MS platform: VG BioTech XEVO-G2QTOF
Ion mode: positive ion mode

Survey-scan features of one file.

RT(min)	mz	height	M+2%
5.88	623.206	4.4e2	-
5.88	284.174	3.6e2	-
5.88	415.217	7.9e2	-
5.88	95.085	4.5e2	-
5.88	514.315	4.0e2	-
5.88	612.290	5.6e2	-
5.88	938.506	3.5e2	-
5.88	1092.523	4.9e2	-
5.88	602.253	4.7e2	-
5.88	991.535	3.9e2	25
5.89	623.193	7.1e2	-
5.89	107.085	6.2e2	-
5.89	1136.433	3.5e2	-
5.89	1160.970	3.5e2	-
5.89	513.191	6.9e2	-
5.89	1054.450	6.6e2	-
5.89	974.530	4.4e2	-
5.89	1115.455	3.5e2	-
5.89	171.090	6.7e2	-
5.89	937.509	6.4e2	-
5.89	1413.104	3.5e2	-
5.89	1074.550	3.9e2	-
5.89	973.523	7.5e2	-
5.89	630.297	7.2e2	-
5.89	1036.514	4.8e2	-
5.89	488.260	3.4e2	-
5.89	471.264	5.2e2	-
5.89	1018.448	3.8e2	-
5.90	1169.969	4.5e2	-
5.90	551.207	4.5e2	-
5.90	109.064	3.9e2	-
5.90	1153.469	7.6e2	-
5.90	382.136	6.6e2	-
5.90	1055.518	4.4e2	-
5.90	1037.466	5.0e2	-
5.91	1055.489	6.0e2	-
5.91	612.278	3.8e2	-
5.91	415.236	3.7e2	-
5.91	624.193	3.1e2	-
5.91	415.220	6.0e2	-
5.91	125.060	3.4e2	-
5.91	95.087	3.1e2	-
5.91	735.291	4.9e2	-
5.91	973.543	3.3e2	-
5.92	382.141	6.7e2	-
5.92	171.095	3.7e2	-
5.92	602.266	7.9e2	-
5.92	630.310	5.4e2	-
5.92	265.156	4.8e2	-
5.92	1173.495	4.8e2	-
5.92	107.088	3.1e2	-
5.92	1091.523	8.2e2	-
5.92	1054.525	5.0e2	-
5.92	1073.535	4.5e2	-
5.93	630.287	5.3e2	-
5.93	623.176	3.9e2	-
5.93	1172.478	6.9e2	-
5.93	469.275	6.4e2	-
5.94	1054.481	5.6e2	-
5.94	111.023	4.8e2	-
5.94	1071.485	7.8e2	-
5.94	1090.525	6.1e2	-
5.94	1035.468	4.6e2	-
5.95	531.196	7.0e2	-
5.95	630.286	4.0e2	-
5.95	1151.465	3.9e2	-
5.95	487.266	3.5e2	-
5.95	126.101	3.4e2	-
5.96	381.134	8.0e2	-
5.96	110.021	3.3e2	-
5.96	623.198	4.3e2	-
5.97	531.211	7.7e2	-
5.98	568.243	7.6e2	-
5.98	169.976	3.2e2	-
5.98	128.951	3.1e2	-
5.99	110.020	5.2e2	-
5.99	569.219	3.1e2	-
6.01	281.154	5.2e2	-
6.02	548.315	7.7e2	-
6.02	170.089	4.0e2	-
6.02	546.311	3.1e2	-
6.03	548.323	7.8e2	-
6.03	541.219	5.0e2	-
6.03	170.087	4.2e2	-
6.03	520.290	7.5e2	-
6.03	449.232	3.2e2	-
6.03	381.135	4.9e2	-
6.03	1005.514	4.2e2	-
6.04	184.982	3.1e2	-
6.05	299.166	4.9e2	-
6.07	548.329	4.7e2	-
6.07	184.986	3.6e2	-
6.08	169.976	3.9e2	-
6.11	186.955	4.1e2	-
6.11	567.234	3.4e2	-
6.15	283.168	3.7e2	-
6.15	153.127	3.6e2	-
6.16	169.089	5.6e2	-
6.17	569.253	5.7e2	-
6.18	227.184	4.4e2	-
6.18	533.220	3.2e2	-
6.19	549.227	3.7e2	-
6.19	128.950	3.4e2	-
6.19	208.172	3.3e2	-
6.19	549.219	7.0e2	-
6.19	244.192	4.8e2	-
6.19	517.219	3.8e2	-
6.20	437.272	6.0e2	-
6.20	549.205	4.9e2	-
6.20	535.240	7.5e2	-
6.20	517.229	4.9e2	-
6.20	568.232	3.7e2	-
6.20	153.131	4.2e2	-
6.21	569.242	7.2e2	-
6.21	517.214	4.3e2	-
6.22	437.263	3.2e2	-
6.22	586.266	3.5e2	-
6.22	517.223	4.7e2	-
6.23	586.279	3.5e2	-
6.23	587.273	3.1e2	-
6.23	267.172	3.2e2	-
6.24	453.263	4.6e2	-
6.26	533.223	6.0e2	-
6.26	1058.522	5.1e2	-
6.26	435.266	3.7e2	-
6.26	607.203	6.7e2	-
6.26	1057.533	5.4e2	30
6.27	417.243	3.1e2	-
6.27	158.963	7.5e2	-
6.27	586.266	5.3e2	-
6.28	112.019	6.4e2	-
6.28	453.268	3.5e2	-
6.28	435.245	4.4e2	-
6.28	553.242	3.6e2	-
6.29	128.950	3.2e2	-
6.30	471.274	5.4e2	-
6.30	184.986	3.5e2	-
6.30	549.222	4.0e2	-
6.30	169.977	3.3e2	-
6.30	505.187	3.8e2	-
6.30	471.264	3.1e2	-
6.30	170.086	3.6e2	-
6.31	130.966	3.3e2	-
6.31	549.212	3.7e2	-
6.32	169.978	4.3e2	-
6.32	110.020	3.9e2	-
6.33	186.953	3.4e2	-
6.34	551.232	4.0e2	-
6.34	111.521	3.3e2	-
6.35	153.125	3.0e2	-
6.36	153.130	3.2e2	-
6.36	184.984	3.5e2	-
6.38	169.976	4.6e2	-
6.38	110.019	3.6e2	-
6.39	451.248	4.8e2	-
6.39	153.126	3.8e2	-
6.39	515.214	5.9e2	-
6.40	469.257	3.5e2	-
6.40	504.298	4.1e2	-
6.41	153.125	4.2e2	-
6.41	169.084	4.1e2	-
6.42	110.019	4.4e2	-
6.42	169.976	3.5e2	-
6.42	169.088	3.3e2	-
6.42	516.218	4.9e2	-
6.43	516.210	5.4e2	-
6.43	153.128	3.9e2	-
6.45	169.085	3.2e2	-
6.45	139.988	3.5e2	-
6.45	184.985	3.4e2	-
6.48	184.983	3.6e2	-
6.50	110.018	4.6e2	-
6.50	435.269	3.3e2	-
6.51	534.341	3.7e2	-
6.51	267.173	5.3e2	-
6.51	153.127	3.5e2	-
6.52	246.150	3.6e2	-
6.53	455.280	4.3e2	-
6.53	267.177	3.9e2	-
6.54	453.262	7.7e2	-
6.54	471.266	4.2e2	-
6.54	437.267	3.2e2	-
6.54	283.169	3.2e2	-
6.55	128.950	3.4e2	-
6.55	435.260	4.1e2	-
6.55	471.274	5.4e2	-
6.61	184.983	3.2e2	-
6.61	365.143	3.2e2	-
6.64	158.962	6.3e2	-
6.65	142.121	3.3e2	-
6.65	533.219	5.3e2	-
6.65	110.020	4.1e2	-
6.66	551.236	7.2e2	-
6.66	111.520	4.0e2	-
6.67	551.220	4.5e2	-
6.67	169.974	3.9e2	-
6.68	533.231	4.5e2	-
6.69	750.387	3.3e2	-
6.69	424.289	8.0e2	-
6.69	169.977	3.1e2	-
